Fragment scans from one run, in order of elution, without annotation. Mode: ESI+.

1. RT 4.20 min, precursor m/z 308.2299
         m/z            I
=========================
     95.0876            2
    105.0364            2
    122.0639            8
    123.0694            4
    136.0791            9
    137.0864            3
    150.0921            2
    178.1273            3
    179.1355           17
    180.1402            2
    192.1438            7
    206.1632            2
    234.1893            2
    262.2239           14
    263.2286            2
    290.2190           86
    291.2211           13
    308.2299          100

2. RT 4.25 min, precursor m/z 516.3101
         m/z            I
=========================
    126.0242          100
    147.1195           11
    159.1199           22
    161.1359           22
    173.1355           10
    185.1359           10
    199.1524           13
    208.0680           14
    213.1686            9
    319.2490           18
    337.2599           45
    338.2628           13
    355.2704           47
    356.2740           14
    462.2766           40
    463.2798           14
    480.2869           33
    481.2896           10

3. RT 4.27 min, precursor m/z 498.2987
         m/z            I
=========================
     89.0623           72
    109.1031           22
    126.0250          100
    133.0891           47
    144.0789           28
    147.1199           23
    159.1190           43
    161.0664           18
    161.1345           29
    177.1150           33
    233.0754           23
    240.1181           15
    251.0867           19
    277.1028           23
    337.2571           28
    353.2583           19
    355.2733           27
    462.2788           20

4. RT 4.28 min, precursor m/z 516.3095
         m/z            I
=========================
    126.0238          100
    147.1202           17
    159.1198           31
    161.1358           22
    173.1357           14
    199.1527           13
    208.0673           20
    319.2474           31
    337.2588           59
    338.2622           19
    355.2704           54
    356.2728           15
    462.2759           56
    463.2807           20
    480.2875           37
    513.2949           21
    513.6236           30
    513.9597           14

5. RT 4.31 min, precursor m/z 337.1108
         m/z            I
=========================
    123.0433            5
    123.0848            7
    335.1883          100
    337.1117           35

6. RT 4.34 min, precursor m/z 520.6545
         m/z            I
=========================
     73.0299           26
     80.0553           19
     87.0463           16
     89.0616           73
    102.0696           33
    111.0741            9
    124.0825           17
    126.0238            5
    131.0711           10
    133.0878          100
    144.0779            5
    146.0946           13
    148.0054           10
    155.1005            7
    159.1185            8
    174.0761            5
    177.1148           31
    178.1175            5

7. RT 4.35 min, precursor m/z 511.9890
         m/z            I
=========================
     89.0608           25
    126.0238           51
    133.0892           18
    145.1046           18
    199.1504           23
    208.0674           36
    209.1372           16
    211.1527           16
    225.1676           13
    227.1452           38
    253.1627           22
    317.2319           32
    335.2423          100
    336.2438           25
    353.2523           29
    355.2682           17
    460.2605           39
    478.2675           57

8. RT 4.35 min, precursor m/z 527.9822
         m/z            I
=========================
     73.0311           29
     87.0457           21
     89.0613           67
    102.0696           34
    124.0831           37
    126.0249           10
    131.0724           17
    133.0876          100
    144.0786           17
    146.0958           10
    166.0922           10
    177.1144           52
    335.2433           16
    353.2516           11
    437.2424           11
    481.2710           14
    525.9576           13
    526.2963           12

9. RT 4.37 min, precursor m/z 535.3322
         m/z            I
=========================
     73.0299           27
     80.0558           15
     87.0464           13
     89.0614          100
    102.0685           29
    124.0833           25
    133.0876           81
    134.0909            8
    135.1205            6
    144.0792            6
    146.0963           11
    148.0072            8
    155.1010            9
    177.1144           34
    337.1091            9
    411.2556           17
    456.3191            7
    491.2057           11

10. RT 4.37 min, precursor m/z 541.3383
         m/z            I
=========================
     73.0299           19
     80.0551           14
     87.0459           18
     89.0617          100
    102.0682           35
    124.0817           34
    133.0880          100
    134.0918           16
    144.0780           22
    146.0970           13
    155.1020           11
    166.0928           13
    177.1139           69
    221.1414           20
    337.1068           12
    393.2175           15
    525.2969           12
    539.2809           13

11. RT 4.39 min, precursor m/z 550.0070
         m/z            I
=========================
     73.0303           13
     80.0566           11
     87.0450           13
     89.0608           74
    102.0691           24
    111.0767            5
    124.0823           23
    133.0873          100
    134.0923            7
    144.0796            6
    146.0942           11
    155.1012            6
    177.1140           28
    221.1435           10
    246.9821            6
    337.1094           33
    338.1120           11
    452.2986           13

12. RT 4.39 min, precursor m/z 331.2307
         m/z            I
=========================
     79.0550            4
    105.0351           34
    119.0885            7
    125.0636            4
    127.1143            4
    133.1030            3
    135.1187            6
    137.0613            6
    141.0725            4
    145.1016           10
    149.0618          100
    150.0653           22
    159.1194            5
    161.0960            3
    169.1001            6
    171.1174            4
    185.1344            8
    229.1603            6

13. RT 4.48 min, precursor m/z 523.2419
         m/z            I
=========================
    127.0400            2
    133.1027            1
    145.1020            1
    147.1164            2
    159.1184            2
    169.0507            6
    170.0579            3
    171.0659            1
    253.1967            1
    261.1124            1
    425.2724          100
    426.2761           36
    427.2806            5
    443.2827           31
    444.2851           11
    445.2907            2
    521.3320            2
    523.2399           33

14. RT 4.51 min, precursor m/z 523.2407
         m/z            I
=========================
    105.0700            3
    133.1016            5
    145.1011            9
    147.1173            5
    157.1021            4
    159.1170           10
    169.0516            7
    170.0571            5
    173.1331            3
    255.2128           21
    256.2133            4
    261.1125            4
    425.2727          100
    426.2745           36
    427.2792            4
    443.2829           32
    444.2859           15
    523.2403           28

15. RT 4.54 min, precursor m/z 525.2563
         m/z            I
=========================
    121.1029            8
    131.0856           11
    133.1015           27
    145.1022           38
    147.1181           21
    157.1014           13
    159.1175           34
    160.1200            8
    161.1335           10
    199.1497            8
    253.1955           10
    255.2123          100
    256.2151           24
    297.2216            8
    425.2716           53
    426.2737           14
    443.2836           10
    523.2437           15

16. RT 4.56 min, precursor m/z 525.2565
         m/z            I
=========================
    133.1030           16
    145.1025           27
    147.1192           15
    149.1327            8
    157.1027            9
    159.1163           24
    161.1329            7
    199.1489            7
    253.1970           10
    255.2128          100
    256.2172           16
    297.2239            6
    425.2720           51
    426.2731           18
    427.2802            8
    443.2831           10
    444.2851            6
    523.2395           15

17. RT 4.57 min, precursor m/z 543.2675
         m/z            I
=========================
    107.0874            4
    133.1028           17
    145.1023           27
    147.1169           14
    157.1017            6
    159.1187           23
    160.1229            4
    161.1343            9
    173.1341            6
    183.1193            5
    185.1333            5
    199.1497            8
    213.1671            4
    253.1962            7
    255.2130          100
    256.2170           20
    261.1112            7
    391.2673            5

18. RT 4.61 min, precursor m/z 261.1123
         m/z            I
=========================
     77.0400            5
     96.9962            2
    105.0343            3
    112.9920            2
    139.0762            4
    147.9833            3
    160.9908           11
    161.9956            3
    165.9930            2
    179.0021           13
    180.0082            3
    185.0055            3
    197.0133           20
    198.0198            3
    214.2174            4
    215.0243           23
    216.0287            4
    261.1115          100

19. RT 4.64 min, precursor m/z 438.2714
         m/z            I
=========================
    133.1027            8
    143.0864            8
    145.1020           11
    147.1177           10
    157.1024            6
    159.1178           13
    171.1182           11
    173.1349           15
    185.1339           14
    187.1500            9
    199.1496           12
    213.1653           15
    225.1663            9
    239.1807            7
    281.2288          100
    282.2323           24
    402.2469           14
    420.2626           15

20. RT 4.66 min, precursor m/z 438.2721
         m/z            I
=========================
    121.1007           14
    131.0862           13
    133.1020           18
    145.1022           14
    147.1199           14
    149.1336           11
    159.1187           15
    171.1186           22
    173.1333           14
    185.1336           12
    187.1484           10
    199.1497           22
    211.1507           16
    225.1655           21
    281.2292          100
    282.2330           30
    402.2498           17
    435.2404           10

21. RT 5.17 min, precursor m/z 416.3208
         m/z            I
=========================
    119.0860           29
    133.1022           43
    135.1178           31
    147.1186           36
    149.1339           27
    159.1186           27
    161.1341           55
    173.1342           26
    175.1495           26
    189.1651           26
    201.1650           29
    213.1639           27
    215.1812           50
    229.1968           33
    241.1985           24
    323.2759          100
    324.2792           25
    341.2875           62

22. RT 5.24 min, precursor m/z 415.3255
         m/z            I
=========================
     81.0712           21
     95.0869           71
    107.0876           15
    109.1020           17
    121.1034           22
    123.1177           15
    133.1022           13
    135.1185           41
    137.1340          100
    147.1182           20
    149.1330           18
    159.1177           13
    163.1137           20
    177.1315           11
    191.1812           37
    195.1397           13
    205.1226           12
    415.3297           13

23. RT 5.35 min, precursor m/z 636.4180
         m/z            I
=========================
     84.0459            8
    123.0430            4
    126.0560           76
    127.0593            9
    138.0561           47
    139.0606            7
    144.0664           10
    168.0668           28
    169.0707            3
    186.0778           33
    204.0881          100
    205.0902           11
    217.0326            4
    222.0981            4
    323.1498            5
    337.1075            5
    397.3138           11
    398.3179            5

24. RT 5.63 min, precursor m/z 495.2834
         m/z            I
=========================
    109.1024           19
    121.1036           22
    133.1035           48
    145.1018           44
    147.1172           24
    157.1019           40
    159.1180           48
    171.1191           17
    233.0807           60
    253.1964           91
    254.2019           37
    261.1170           20
    337.1064           25
    351.1645          100
    351.3117           30
    352.1681           35
    381.0986           39
    493.2753           19

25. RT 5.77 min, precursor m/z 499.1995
         m/z            I
=========================
    105.0343            2
    123.0430            4
    129.0532            4
    157.0171            2
    163.0741            3
    181.0839            3
    233.0804           13
    235.2066            3
    255.1266            2
    261.1141            4
    277.0697            9
    289.1068           17
    375.1475            4
    377.2352            3
    437.2536            7
    497.1834           24
    497.2783            8
    499.1999          100

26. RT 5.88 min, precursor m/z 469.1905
         m/z            I
=========================
    104.1084           35
    107.0867            7
    123.0822            7
    125.0016            7
    155.0828            8
    163.0763            8
    175.0310            7
    184.0749          100
    185.0796           10
    193.0838            9
    209.0831            6
    237.1134           10
    258.1155            7
    259.1275            6
    261.1090            7
    285.2453            9
    407.2110           10
    450.3044           11

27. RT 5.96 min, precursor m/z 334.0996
         m/z            I
=========================
     77.0398            1
    105.0346           55
    106.0380            4
    149.0609          100
    150.0642            8
    160.9922            9
    179.0034           11
    197.0139           13
    198.0163            1
    215.0246           13
    216.0291            1
    249.0455            1
    267.0565            2
    285.0674            2

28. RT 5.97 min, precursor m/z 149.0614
         m/z            I
=========================
     77.0397           25
     78.0428            1
     81.0349            2
     95.0503           11
    105.0347          100
    106.0381            6
    149.0607           13

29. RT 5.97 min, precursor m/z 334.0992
         m/z            I
=========================
     77.0398            2
    105.0346           55
    106.0380            3
    149.0608          100
    150.0642            9
    151.0665            1
    160.9923            8
    179.0030           10
    197.0138           12
    198.0179            1
    215.0244           12
    249.0452            1
    267.0564            2
    285.0667            1

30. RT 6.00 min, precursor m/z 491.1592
         m/z            I
=========================
    105.0347           63
    149.0610           95
    150.0644           11
    160.9925           10
    179.0033           10
    197.0144           13
    215.0249           15
    249.0459            5
    267.0562           10
    285.0676           11
    334.0993          100
    335.1017           12
    345.0690            6
    371.0843           22
    372.0876            5
    389.0948           12
    475.1115           46
    476.1147           16

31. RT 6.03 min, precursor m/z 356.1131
         m/z            I
=========================
     77.0384            2
     95.0507            2
    105.0346           66
    106.0379            6
    149.0609          100
    150.0636            6
    160.9940            6
    161.9932            2
    163.0295            3
    163.0766            4
    179.0033            8
    197.0139           13
    215.0247           12
    249.0440            2
    267.0558            3
    285.0673            3
    293.0709            2
    311.0847            6

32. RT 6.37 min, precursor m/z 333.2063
         m/z            I
=========================
     97.0652            6
    105.0351           41
    106.0377            5
    119.0870            5
    131.0053            8
    149.0607          100
    150.0622           13
    160.9925            7
    170.1040            5
    331.1553            6
    331.1919           10
    333.2049            8

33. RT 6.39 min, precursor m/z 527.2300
         m/z            I
=========================
    105.0343            4
    123.0421            5
    163.0766            4
    177.1298            4
    189.0441            5
    233.0831           10
    261.1129            8
    289.1095            4
    317.1402           16
    405.1920           18
    405.2639            7
    406.1953            6
    406.2676            4
    465.2875           11
    471.3359            5
    525.2254            6
    525.3077           12
    527.2302          100

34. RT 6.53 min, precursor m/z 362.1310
         m/z            I
=========================
     77.0399            1
    105.0347          100
    106.0386            6
    160.9924            5
    163.0768           58
    164.0807            6
    179.0032            5
    197.0138            7
    198.0171            1
    215.0245            9

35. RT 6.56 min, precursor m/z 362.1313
         m/z            I
=========================
     95.0505            1
    105.0346          100
    106.0380            8
    160.9920            5
    163.0769           64
    164.0799            5
    179.0028            6
    197.0143            8
    215.0249            8

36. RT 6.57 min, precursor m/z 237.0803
         m/z            I
=========================
     77.0394            6
     82.9817            6
     95.0503            7
    105.0349          100
    106.0382            7
    109.0295            6
    117.0022            6
    123.0800            9
    147.9851            5
    149.0133           13
    160.9927           33
    165.9964            8
    179.0034           42
    184.0095            5
    197.0131           42
    215.0247           53

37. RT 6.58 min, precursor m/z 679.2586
         m/z            I
=========================
    123.0417            2
    163.0775            2
    335.1937            1
    335.2191            2
    337.1080          100
    337.1677            1
    338.1114           22
    339.1128            3
    365.1393           67
    366.1431           16
    367.1483            2
    676.9040            1

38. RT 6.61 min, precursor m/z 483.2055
         m/z            I
=========================
    105.0343           13
    123.0418            6
    123.0809            7
    149.0620            5
    157.0186            7
    160.9927            7
    163.0771           11
    233.0807           15
    234.0833            5
    261.1133            4
    273.1139           11
    308.2980           15
    309.2991            4
    313.2760            6
    339.2889           10
    480.2179            4
    481.2213           19
    483.2040          100

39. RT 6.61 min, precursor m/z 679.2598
         m/z            I
=========================
    149.0603            1
    163.0765            3
    335.2241            2
    337.1082          100
    337.1648            1
    338.1120           25
    339.1125            2
    365.1401           68
    366.1427           17
    367.1455            2
    379.1189            2
    617.4313            1

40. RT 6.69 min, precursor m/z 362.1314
         m/z            I
=========================
     77.0402            2
    105.0347          100
    106.0380            8
    160.9924            7
    163.0770           75
    164.0803            7
    179.0029            8
    197.0138           10
    215.0250           10
    243.1028            1

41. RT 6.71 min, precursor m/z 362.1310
         m/z            I
=========================
     77.0397            1
    105.0346          100
    106.0381            7
    160.9926            6
    163.0767           70
    164.0798            6
    179.0030            8
    197.0139            9
    215.0243           10
    243.1007            1

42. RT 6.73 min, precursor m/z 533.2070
         m/z            I
=========================
    105.0345           87
    106.0379            7
    160.9925            7
    163.0767          100
    164.0800           12
    179.0035            8
    197.0141           10
    215.0248           12
    301.1117           21
    319.0528            7
    362.1306           44
    381.1048           23
    399.1156           51
    400.1191           13
    503.1428           84
    504.1465           29
    521.1528           22
    522.1562            8

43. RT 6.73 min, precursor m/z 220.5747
         m/z            I
=========================
     77.0387            4
     81.0326            4
     95.0491            5
    105.0344          100
    106.0381            9
    147.9838            5
    160.9927           32
    163.0760            4
    165.9943            8
    179.0030           42
    179.9730            3
    180.0053            3
    184.0072            6
    197.0140           60
    198.0168            3
    211.0303            3
    215.0240           49

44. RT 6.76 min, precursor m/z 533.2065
         m/z            I
=========================
    105.0346           97
    106.0381            8
    160.9927            8
    163.0768          100
    164.0801           13
    179.0030            9
    197.0141           12
    215.0246           14
    301.1115           25
    319.0526           11
    362.1308           46
    381.1050           24
    399.1160           59
    400.1192           14
    503.1431           90
    504.1466           28
    521.1538           36
    522.1580           12

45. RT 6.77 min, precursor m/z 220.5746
         m/z            I
=========================
     71.9554            4
     77.0394           10
    105.0351          100
    106.0376           11
    117.0011            5
    160.9920           34
    165.9940           10
    179.0037           40
    180.0070            4
    184.0072           12
    197.0145           41
    202.0160            5
    215.0251           55
    216.0267            5

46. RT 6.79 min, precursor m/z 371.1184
         m/z            I
=========================
     77.0402            3
     95.0872            3
    105.0345          100
    163.0771           33
    179.0036            3
    197.0129            3
    212.9872            3
    293.0321            6
    295.0349            4

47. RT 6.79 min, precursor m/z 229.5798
         m/z            I
=========================
     71.9530            3
     77.0409            8
     95.0491            4
    105.0349          100
    106.0383            6
    117.0022            5
    147.9845           13
    160.9929           62
    163.0764            5
    165.9951           12
    179.0037           66
    179.9748            3
    184.0058           11
    197.0140           80
    202.0173            8
    211.0307            4
    215.0242           97
    216.0302            4

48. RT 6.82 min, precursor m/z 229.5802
         m/z            I
=========================
     77.0408            7
     95.0516            8
    105.0340          100
    106.0382            3
    112.9909            4
    117.0031            3
    123.0815            5
    147.9838            5
    160.9911           42
    165.9943           12
    179.0037           54
    184.0047            7
    197.0135           80
    198.0177            3
    202.0172           14
    215.0241           83
    216.0287            6

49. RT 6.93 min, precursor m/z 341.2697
         m/z            I
=========================
     77.0391            1
    105.0345          100
    106.0379            6
    163.0766           65
    164.0801            5
    341.2692           79

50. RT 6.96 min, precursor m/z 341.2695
         m/z            I
=========================
     77.0398            1
     91.0541            1
     95.0867            1
    105.0346           68
    106.0374            3
    163.0768           44
    164.0799            3
    209.0793            1
    341.2694          100

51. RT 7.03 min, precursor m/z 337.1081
         m/z            I
=========================
     89.0595           15
    189.0448           14
    233.0736           19
    335.1889           26
    337.1091          100

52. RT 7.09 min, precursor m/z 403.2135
         m/z            I
=========================
    105.0344           20
    106.0381            2
    109.0658            1
    139.0076            1
    163.0766           19
    181.0395            1
    189.0541            1
    207.0568            1
    233.0715            3
    251.0800            4
    277.0972            1
    365.1550            1
    372.2170            2
    384.2479            1
    400.3152            4
    401.2397           10
    401.3196            2
    403.2126          100

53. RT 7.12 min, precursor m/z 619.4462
         m/z            I
=========================
    319.2288            1
    331.9568            1
    351.9657            1
    393.9740            2
    413.9824            1
    415.9782            1
    455.9936            2
    475.9991            1
    477.9934            3
    540.0118            9
    541.0168            1
    558.0214            3
    617.4289            2
    619.4456          100

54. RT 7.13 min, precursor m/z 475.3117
         m/z            I
=========================
     85.1025            1
     89.0609            4
    133.0870            4
    177.1133            2
    233.0731            1
    251.0818            2
    333.1915            1
    450.2850            1
    472.3015           16
    472.8029           10
    473.3497          100
    475.3111           34

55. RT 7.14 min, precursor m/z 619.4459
         m/z            I
=========================
    331.9563            1
    393.9757            1
    413.9815            1
    415.9777            1
    455.9914            1
    476.0002            2
    477.9945            2
    540.0117            5
    558.0236            2
    617.4308            2
    619.4460          100

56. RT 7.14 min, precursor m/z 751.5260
         m/z            I
=========================
    751.5265          100

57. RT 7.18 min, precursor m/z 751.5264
         m/z            I
=========================
    751.5261          100

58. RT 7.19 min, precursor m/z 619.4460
         m/z            I
=========================
    393.9749            1
    477.9933            1
    540.0111            2
    558.0213            1
    619.4459          100

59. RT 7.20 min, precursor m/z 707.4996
         m/z            I
=========================
    707.4995          100

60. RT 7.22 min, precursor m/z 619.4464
         m/z            I
=========================
    477.9947            1
    540.0115            2
    558.0245            1
    619.4461          100

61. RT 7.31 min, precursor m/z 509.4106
         m/z            I
=========================
     71.0863           16
     85.1027           15
     86.0981           16
     89.0606           96
    104.1082           82
    125.0013           33
    133.0869          100
    134.0910            7
    166.0639            9
    177.1138           41
    181.0288           14
    184.0751           75
    239.1503            7
    240.1020           13
    274.1818            7
    327.2043           11
    415.1885            8
    489.2214           10

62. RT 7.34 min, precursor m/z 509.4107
         m/z            I
=========================
     71.0868           15
     85.1032           12
     86.0985           17
     89.0609           62
     90.0642            8
    104.1080          100
    121.0651           10
    125.0009           36
    133.0873           72
    134.0914            7
    177.1137           23
    181.0262           20
    184.0746           99
    185.0796            6
    240.1008           15
    318.2067            6
    327.2045            7
    433.1967           14

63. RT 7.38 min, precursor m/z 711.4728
         m/z            I
=========================
    133.0868            1
    355.2876            1
    707.5003            3
    708.5029           21
    709.5043            6
    711.4732          100

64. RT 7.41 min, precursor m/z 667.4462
         m/z            I
=========================
    133.0863            1
    355.2856            1
    663.4734            2
    664.4752           22
    665.4783            6
    667.4457          100

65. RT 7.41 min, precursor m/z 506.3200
         m/z            I
=========================
     89.0605           10
    104.1089            4
    121.0654           13
    133.0872            7
    147.0814            3
    165.0917            2
    184.0749            3
    233.1914            6
    277.2183            3
    363.1797            3
    407.2072            8
    451.2337           10
    495.2615            7
    503.3111           15
    503.3865            5
    503.8122           12
    504.3279           10
    506.3181          100

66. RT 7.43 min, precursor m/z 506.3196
         m/z            I
=========================
     89.0605            7
    104.1070            3
    121.0661            7
    133.0865            5
    233.1919            4
    277.2189            3
    363.1789            3
    407.2070           11
    408.2130            3
    415.1855            3
    451.2351            9
    452.2407            3
    495.2623            5
    503.3120           15
    503.3866           10
    503.8111           14
    504.3279           10
    506.3178          100

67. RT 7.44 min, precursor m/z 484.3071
         m/z            I
=========================
     89.0610           14
    121.0658           14
    133.0868           21
    147.0819            3
    165.0928            3
    177.1138           10
    233.1900            5
    283.1758            7
    363.1803            4
    407.2055            7
    451.2340            7
    452.2751            5
    452.7836            3
    465.3837            3
    481.2965           24
    481.7991           19
    482.3040           10
    484.3055          100

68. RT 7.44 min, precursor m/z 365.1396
         m/z            I
=========================
     95.0863            5
    149.0121            5
    163.0766            6
    174.0761            8
    207.0564            6
    243.0984           11
    251.0840            8
    363.2280            6
    365.1404          100

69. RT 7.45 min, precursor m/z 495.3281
         m/z            I
=========================
     87.0453           12
     89.0610           22
    121.0664           46
    123.0419           11
    133.0885           53
    147.0815           23
    163.0773           15
    163.1113           11
    165.0913           19
    177.1135           21
    233.1912           30
    277.2195           29
    283.1804           17
    363.1805           30
    407.2075           83
    408.2072           26
    451.2356          100
    452.2346           12

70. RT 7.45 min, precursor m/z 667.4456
         m/z            I
=========================
     89.0600            2
    121.0677            1
    123.0427            2
    133.0867            3
    177.1135            3
    181.0846            2
    337.1057            1
    355.2837            5
    365.1390            2
    366.1381            2
    451.2357            1
    607.3911            2
    663.4736            7
    664.4765           53
    664.9073            2
    665.4019            3
    665.4804           14
    667.4434          100

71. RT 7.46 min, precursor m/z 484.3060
         m/z            I
=========================
     85.1032            3
     89.0610           12
    121.0651            9
    133.0871           12
    147.0816            2
    165.0921            3
    177.1138            7
    233.1902            4
    283.1779            7
    363.1797            5
    407.2079           11
    451.2350            7
    452.2443            3
    452.7817            4
    481.2953           23
    481.7999           19
    482.3059            9
    484.3048          100

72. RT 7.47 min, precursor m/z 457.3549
         m/z            I
=========================
     91.0563            1
    121.0652            1
    137.0581            1
    161.0979            1
    209.0800            1
    363.1768            1
    401.2414            1
    407.2058            1
    430.2599            2
    430.7684            1
    433.1947            1
    451.2345            1
    455.3369            1
    457.3543          100

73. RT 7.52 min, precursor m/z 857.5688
         m/z            I
=========================
    233.1906            1
    277.2194            1
    278.2222            1
    853.5961            1
    854.6010            2
    855.6005            1
    857.5689          100

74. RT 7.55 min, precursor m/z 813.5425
         m/z            I
=========================
    809.5668            1
    810.5753            2
    811.5723            1
    813.5429          100

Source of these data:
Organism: Homo sapiens
Acquired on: maXis
Study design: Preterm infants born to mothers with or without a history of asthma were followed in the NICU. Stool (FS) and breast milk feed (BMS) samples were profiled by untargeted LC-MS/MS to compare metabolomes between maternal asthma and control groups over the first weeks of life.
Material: infant stool
Clinical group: preterm infant
Method: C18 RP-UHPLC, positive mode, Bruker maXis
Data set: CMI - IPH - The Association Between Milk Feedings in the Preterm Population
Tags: human, preterm infant, breastmilk, fecal, IPH
